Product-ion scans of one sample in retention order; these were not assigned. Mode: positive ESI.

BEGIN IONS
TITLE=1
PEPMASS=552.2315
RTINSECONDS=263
529.2167 999
413.2380 468
511.2025 392
395.2290 243
493.1978 179
530.2169 173
494.1957 159
414.2373 100
531.2119 96
449.2561 88
396.2396 86
515.1921 80
341.0724 78
280.9095 76
END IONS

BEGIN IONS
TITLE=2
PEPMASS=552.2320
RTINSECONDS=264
529.2130 999
413.2380 512
511.2054 330
493.1976 328
531.2228 250
431.2509 188
530.2162 177
512.2118 145
529.1688 102
396.2296 99
395.2246 76
414.2525 76
432.2526 62
201.1656 60
END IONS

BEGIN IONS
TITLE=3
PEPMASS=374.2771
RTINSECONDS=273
355.2637 999
356.2673 287
374.2756 104
245.1535 99
239.1800 87
213.1655 81
159.1152 61
199.1497 60
254.2014 60
273.1848 59
227.1783 55
337.2534 55
145.1018 49
357.2723 41
END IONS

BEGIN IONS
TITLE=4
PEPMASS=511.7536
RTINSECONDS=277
500.2462 999
500.7480 621
481.0853 200
501.2475 178
279.0396 172
491.2444 121
425.0899 91
261.0283 79
219.0158 76
335.0312 75
482.0947 73
293.0175 66
85.0264 61
237.0270 58
END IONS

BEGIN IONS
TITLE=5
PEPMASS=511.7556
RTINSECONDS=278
500.2436 999
500.7467 583
481.0862 269
501.2505 244
279.0395 183
491.2443 129
261.0327 95
502.2451 91
280.0597 88
335.0267 85
491.7418 78
133.1020 64
129.0537 64
297.0476 56
END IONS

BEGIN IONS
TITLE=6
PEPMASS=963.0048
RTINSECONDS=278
507.1330 999
331.1026 485
962.9951 386
445.1382 253
508.1467 205
181.0124 163
808.4551 136
189.1625 114
129.0493 102
395.0522 100
481.3644 94
299.0738 90
379.0852 79
889.4753 79
END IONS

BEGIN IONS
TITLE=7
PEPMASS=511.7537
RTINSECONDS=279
500.2467 999
500.7506 694
481.0907 298
501.2516 250
501.7507 120
279.0412 102
170.9936 91
425.0909 84
335.0323 82
491.2399 81
491.7497 72
85.0261 70
207.0309 70
201.0052 69
END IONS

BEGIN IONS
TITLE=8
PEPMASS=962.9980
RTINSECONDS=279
507.1314 999
331.1102 273
141.0189 213
963.0010 181
427.1194 166
525.1613 163
479.1376 148
445.1280 145
960.5527 133
379.0931 130
442.3692 130
526.1372 125
635.4009 119
441.3809 116
END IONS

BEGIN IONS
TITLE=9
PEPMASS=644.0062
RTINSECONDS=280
644.0087 999
540.6894 136
328.1469 113
640.9970 96
406.4103 87
554.1978 87
444.3335 84
347.0068 81
376.8610 81
158.9962 78
376.1334 78
519.0818 78
567.5848 78
615.5819 78
END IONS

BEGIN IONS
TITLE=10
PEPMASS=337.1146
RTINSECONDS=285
305.1272 999
120.0837 824
327.0915 824
291.1536 774
244.9565 700
137.0125 674
188.0991 674
84.9588 624
98.9713 624
217.8406 624
294.9084 600
151.1562 575
217.0073 575
268.9702 550
END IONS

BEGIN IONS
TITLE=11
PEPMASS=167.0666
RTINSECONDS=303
84.9587 999
143.9961 274
125.9869 253
162.0086 215
96.0892 70
102.9685 49
150.0688 47
END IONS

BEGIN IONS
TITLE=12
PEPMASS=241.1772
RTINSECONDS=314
241.1785 999
210.0172 112
134.0423 95
223.1750 80
131.9769 77
159.1130 77
207.9467 69
224.1337 63
84.9524 60
177.9873 60
208.0509 60
218.1231 60
208.1150 57
223.1374 55
END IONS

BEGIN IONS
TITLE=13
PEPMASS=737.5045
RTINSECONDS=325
737.5027 999
696.0140 33
692.0159 26
733.5468 25
293.9247 24
706.1516 22
307.8895 22
168.0434 21
180.9998 20
467.0791 20
365.0677 19
552.5735 19
614.9495 18
189.1144 17
END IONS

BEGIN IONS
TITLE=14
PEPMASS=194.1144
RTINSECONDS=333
194.1171 999
135.0423 400
149.9550 110
142.8661 107
188.9783 101
97.9879 85
98.9852 66
168.1106 66
169.9884 66
190.9532 50
END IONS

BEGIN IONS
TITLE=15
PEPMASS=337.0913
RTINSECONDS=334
296.8956 999
335.0452 999
321.8520 973
273.9471 820
135.1196 768
251.9823 768
313.1407 743
256.0661 717
140.9540 692
166.9984 692
171.0216 640
134.0861 615
334.8379 615
209.0539 564
END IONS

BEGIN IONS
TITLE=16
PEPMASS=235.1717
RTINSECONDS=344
235.1722 999
179.1090 215
152.0274 66
170.9965 66
185.1089 64
99.9842 60
193.9507 58
230.9451 52
90.9745 50
156.0789 50
123.1161 44
211.0495 40
END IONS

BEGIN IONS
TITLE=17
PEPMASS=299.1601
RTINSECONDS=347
299.1623 999
272.9908 165
282.2804 138
270.2771 113
284.3016 110
111.1194 98
178.0135 98
279.2431 98
212.9581 92
258.9503 83
109.0975 80
173.1150 80
195.1104 74
116.9952 70
END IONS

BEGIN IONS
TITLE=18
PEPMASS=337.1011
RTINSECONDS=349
337.1059 999
121.1040 136
158.0139 93
205.0548 90
163.0069 81
210.7904 72
281.0812 72
208.9347 70
213.0601 68
255.9835 68
139.8358 63
178.1025 63
276.7324 63
208.0617 56
END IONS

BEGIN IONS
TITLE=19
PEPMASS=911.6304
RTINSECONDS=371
911.6306 999
906.7581 84
179.0099 82
186.0789 78
908.1786 78
184.0709 68
553.4895 68
618.8290 68
166.0951 64
588.2397 64
774.4991 62
98.9847 57
197.1188 57
865.6602 57
END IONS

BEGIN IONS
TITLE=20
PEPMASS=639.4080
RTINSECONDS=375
639.4075 999
200.0991 59
304.1535 49
462.5161 45
553.3068 44
334.9074 42
513.2891 40
375.2069 39
554.3136 39
127.0389 38
251.1283 38
199.0930 37
564.2881 35
593.9478 34
END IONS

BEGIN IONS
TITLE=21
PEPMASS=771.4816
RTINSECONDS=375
771.4924 999
214.1256 105
757.0093 70
363.0261 66
177.0245 64
539.2088 64
769.0664 62
308.2899 60
478.2518 60
737.1464 58
610.8510 56
768.6659 56
264.9182 54
671.3557 54
END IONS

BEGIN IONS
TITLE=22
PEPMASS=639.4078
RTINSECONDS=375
639.4111 999
553.2927 37
631.7366 30
309.1152 29
98.0342 28
214.1216 26
271.1480 26
554.3041 26
620.4377 26
637.2927 25
462.3033 23
316.0249 22
377.3386 22
637.1617 21
END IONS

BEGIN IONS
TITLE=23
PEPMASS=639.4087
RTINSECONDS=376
639.4092 999
287.1491 25
616.0998 25
347.1674 20
265.9893 19
422.8301 16
531.6728 16
578.2189 15
347.6899 15
608.9154 14
617.0016 14
506.0703 14
597.0250 14
142.0557 13
END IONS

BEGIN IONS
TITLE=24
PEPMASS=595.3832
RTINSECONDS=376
595.3829 999
509.2776 50
101.0251 22
292.2630 22
519.3334 22
442.2661 20
183.0722 20
586.9794 20
336.9535 18
365.3556 18
204.0687 18
208.9957 18
320.8239 18
551.2531 18
END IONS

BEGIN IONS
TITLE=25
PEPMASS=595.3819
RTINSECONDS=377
595.3813 999
283.0181 31
313.2765 30
156.0772 29
227.1270 27
583.3994 27
351.0978 27
509.2680 27
145.0820 24
305.1171 24
339.2896 24
215.0952 24
270.0223 23
272.0516 23
END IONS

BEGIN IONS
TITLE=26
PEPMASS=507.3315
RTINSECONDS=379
507.3279 999
340.2334 40
421.2280 39
326.1623 38
415.9585 33
191.0080 32
401.6631 32
325.2729 28
338.8941 28
89.0510 26
246.9471 26
394.1732 26
171.0368 25
246.9886 25
END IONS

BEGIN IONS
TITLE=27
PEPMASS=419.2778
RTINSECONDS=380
419.2775 999
375.2455 252
357.2360 174
339.2315 145
155.0101 91
347.1846 89
358.2397 87
321.2078 77
414.0135 68
272.1611 64
377.2459 64
315.1355 62
417.2419 56
359.2498 54
END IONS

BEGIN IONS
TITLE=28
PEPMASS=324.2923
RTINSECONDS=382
324.2930 999
283.2609 98
265.2582 95
79.0528 93
93.0672 80
95.0875 80
232.9169 64
243.2228 64
247.2270 64
275.1521 64
306.2769 64
245.2321 61
305.9094 61
195.1743 58
END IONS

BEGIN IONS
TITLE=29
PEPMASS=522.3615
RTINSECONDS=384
522.3566 999
104.1067 147
184.0740 117
341.3055 83
339.2906 30
421.2675 19
106.0518 18
519.3431 16
520.3668 16
504.3466 15
520.3289 15
177.0508 12
519.8548 12
505.3459 11
END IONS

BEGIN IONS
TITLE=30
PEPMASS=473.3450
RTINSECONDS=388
473.3462 999
430.9477 124
99.9900 118
417.2269 113
390.1441 99
462.1849 96
155.0043 91
441.7956 91
342.2285 85
233.1763 83
137.1023 80
467.8640 77
235.0402 72
299.2661 69
END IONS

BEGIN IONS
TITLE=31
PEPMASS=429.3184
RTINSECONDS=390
267.2660 999
309.0381 828
233.0061 804
158.9677 755
330.0094 682
386.1674 682
190.9633 658
218.0953 609
239.9659 609
305.2406 585
101.0687 560
168.0616 560
319.9649 536
236.0934 512
END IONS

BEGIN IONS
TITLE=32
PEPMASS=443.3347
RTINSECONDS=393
443.3332 999
413.2995 108
186.9986 96
226.9505 96
398.8606 90
109.0946 87
401.2772 87
101.0704 84
414.2047 84
135.1117 81
210.9022 78
441.3748 78
208.0767 75
359.2617 75
END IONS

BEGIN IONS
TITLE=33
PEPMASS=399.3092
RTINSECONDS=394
399.3148 999
358.9714 115
365.9413 112
131.0298 100
133.9727 96
348.9883 96
251.2020 93
378.0815 93
85.0277 87
329.8957 87
377.9962 87
341.2628 84
206.9713 78
378.9844 78
END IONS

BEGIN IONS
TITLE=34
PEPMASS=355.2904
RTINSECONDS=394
184.0733 999
285.2620 474
93.0346 435
214.9471 435
330.0173 410
194.1656 359
194.9412 359
82.9460 333
90.9750 333
329.0017 307
333.0850 294
278.2979 282
296.2999 282
332.1475 282
END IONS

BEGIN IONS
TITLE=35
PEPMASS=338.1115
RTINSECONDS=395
338.1135 999
335.9290 369
331.2137 315
185.9413 279
212.8656 279
81.0642 270
189.0050 270
179.0161 225
214.9563 225
248.9722 216
253.9167 207
336.1168 207
119.0748 189
296.1721 189
END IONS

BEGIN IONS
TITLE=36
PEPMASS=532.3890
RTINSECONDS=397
87.9619 999
509.0388 916
156.9593 888
107.0878 805
529.2470 777
226.0465 694
305.1963 638
405.1882 638
428.0479 638
298.8808 610
301.1401 610
486.2357 610
490.8463 610
440.8317 583
END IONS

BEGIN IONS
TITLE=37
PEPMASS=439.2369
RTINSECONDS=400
337.2058 999
439.2412 187
349.2528 184
338.2053 171
319.1953 139
378.2579 132
356.2212 122
355.2181 116
393.2183 113
119.0901 106
325.1360 106
347.0953 106
321.2097 103
399.7696 103
END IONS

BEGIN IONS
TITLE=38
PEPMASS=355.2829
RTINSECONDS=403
355.2808 999
161.1338 131
123.9573 92
331.3135 92
95.0173 82
353.1688 80
99.9841 73
216.0256 73
294.2756 70
332.3149 70
349.3504 68
353.3414 68
99.0809 65
75.0229 61
END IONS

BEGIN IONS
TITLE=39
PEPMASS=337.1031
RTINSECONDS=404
337.1058 999
80.9482 91
209.0793 77
241.9917 60
315.0489 55
152.9491 51
233.1029 49
292.9549 49
151.1488 40
140.0687 38
190.9220 35
END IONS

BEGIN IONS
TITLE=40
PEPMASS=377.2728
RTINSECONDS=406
357.1600 999
195.1376 738
244.1150 694
279.1000 694
331.1396 651
354.9054 608
375.6844 608
179.9874 564
129.0496 521
221.1588 521
130.9968 500
249.9100 500
335.1826 500
355.1969 500
END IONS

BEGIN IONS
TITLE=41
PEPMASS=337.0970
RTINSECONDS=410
335.1850 999
90.9757 581
320.6771 563
280.9548 454
121.0640 382
297.1297 345
221.0247 327
155.9523 309
END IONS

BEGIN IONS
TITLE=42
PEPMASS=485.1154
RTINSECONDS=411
485.1152 999
313.2858 323
341.3133 312
483.3272 207
314.2734 108
483.3660 105
482.3501 102
342.3020 89
145.0969 86
99.0047 83
150.9568 83
463.8671 83
429.1881 75
455.9441 75
END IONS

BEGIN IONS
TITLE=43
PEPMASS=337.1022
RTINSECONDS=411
337.1056 999
220.1010 94
278.8859 66
211.1159 61
88.0385 59
151.0632 56
184.9903 56
194.8675 54
317.1687 52
232.8710 47
272.2044 45
314.9857 45
184.0327 40
END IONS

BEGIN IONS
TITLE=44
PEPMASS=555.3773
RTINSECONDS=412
555.3782 999
358.0368 584
433.1767 565
552.3664 565
332.2074 509
215.9625 433
369.2796 396
485.1309 396
225.1174 377
187.1226 358
279.9566 358
378.9626 358
553.4354 358
246.9891 339
END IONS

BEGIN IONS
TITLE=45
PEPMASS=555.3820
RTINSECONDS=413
502.9526 999
529.8344 913
169.0501 717
280.8994 674
285.8783 674
90.9746 630
187.1401 586
246.9120 586
463.9803 586
369.3284 543
538.8691 543
192.8891 521
214.9890 521
543.7400 521
END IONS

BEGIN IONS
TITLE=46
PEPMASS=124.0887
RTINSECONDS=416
124.0880 999
115.9663 79
116.9646 68
END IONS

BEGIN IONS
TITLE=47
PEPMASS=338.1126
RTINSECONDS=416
338.1090 999
90.9814 344
288.0678 260
278.2485 244
308.8968 244
111.0944 227
218.0406 227
291.9169 227
125.0306 218
121.0913 193
312.8969 176
159.0164 143
336.0222 143
80.9471 134
END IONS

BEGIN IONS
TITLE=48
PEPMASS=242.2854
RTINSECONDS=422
242.2873 999
156.0667 134
107.9790 115
160.9495 93
175.0287 72
83.0846 65
198.0114 53
END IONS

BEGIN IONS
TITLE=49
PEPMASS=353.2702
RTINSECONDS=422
353.2687 999
313.2955 201
331.3012 175
338.3454 165
140.0756 120
184.0740 120
338.3130 104
131.0886 97
332.3160 91
103.0764 88
261.0761 84
150.1368 81
81.0706 78
221.0706 75
END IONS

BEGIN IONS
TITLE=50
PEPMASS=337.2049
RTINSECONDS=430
337.2000 999
189.0040 229
75.0436 200
335.2245 194
222.1561 170
131.0022 159
161.0164 159
195.0073 159
121.0914 153
235.1055 153
214.8725 147
237.0489 135
239.0687 135
191.0019 123
END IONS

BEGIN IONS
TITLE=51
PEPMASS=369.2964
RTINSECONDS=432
369.2987 999
200.9372 93
183.0998 79
367.3046 76
238.2577 70
246.0534 68
352.1615 68
367.1763 65
178.8774 62
109.1009 59
117.0890 59
189.0111 59
265.0899 59
222.0667 56
END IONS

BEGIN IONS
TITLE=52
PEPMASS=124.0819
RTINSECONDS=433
83.0604 999
102.9556 636
116.9731 545
END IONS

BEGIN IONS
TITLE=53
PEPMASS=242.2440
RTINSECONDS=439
230.8110 999
115.0754 828
134.0767 658
140.1437 585
99.1124 512
223.0769 487
186.9884 439
END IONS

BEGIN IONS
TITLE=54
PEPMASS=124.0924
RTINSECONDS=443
116.9781 999
84.0394 805
84.0824 500
END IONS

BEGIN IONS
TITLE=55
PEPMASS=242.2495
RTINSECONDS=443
242.2518 999
132.9867 53
80.9462 45
149.0137 43
184.8832 40
END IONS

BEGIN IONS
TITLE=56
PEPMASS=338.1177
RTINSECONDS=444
238.1040 999
322.2933 868
336.1819 841
118.0424 710
198.9879 684
278.8150 684
121.0993 578
270.9803 578
218.9493 552
308.9103 552
219.1848 473
301.7133 447
END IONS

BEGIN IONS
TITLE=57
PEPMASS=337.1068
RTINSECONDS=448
337.1079 999
331.2164 107
313.2063 48
105.1096 32
187.1440 29
176.1143 28
221.1316 28
242.7834 26
135.1168 25
100.0758 24
276.2754 24
289.1372 23
329.3761 23
125.0951 21
END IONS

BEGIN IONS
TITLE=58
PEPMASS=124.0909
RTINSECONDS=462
116.9712 999
83.0601 707
107.0605 707
105.9565 390
END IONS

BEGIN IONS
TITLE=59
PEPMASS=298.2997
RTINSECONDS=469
256.2649 999
257.2784 448
131.1211 280
172.9566 264
144.0716 224
90.9750 216
256.7387 216
215.0992 200
157.0506 192
80.9498 184
279.2333 184
184.8897 168
235.1999 168
258.2540 152
END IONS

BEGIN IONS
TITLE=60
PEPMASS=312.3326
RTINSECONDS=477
270.2804 999
310.3113 804
270.1138 756
184.8881 731
230.1586 658
273.8148 658
253.1778 609
154.1134 585
271.2930 585
158.9679 560
160.9106 560
209.1236 560
80.9482 536
295.2520 536
END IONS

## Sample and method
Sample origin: Homo sapiens
Acquired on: impact
Material: feces
Method: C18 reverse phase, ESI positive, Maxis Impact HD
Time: day 12
Extract: ethanol-water (9:1)
Clinical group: healthy
Title: Malawi Legume Study
Repository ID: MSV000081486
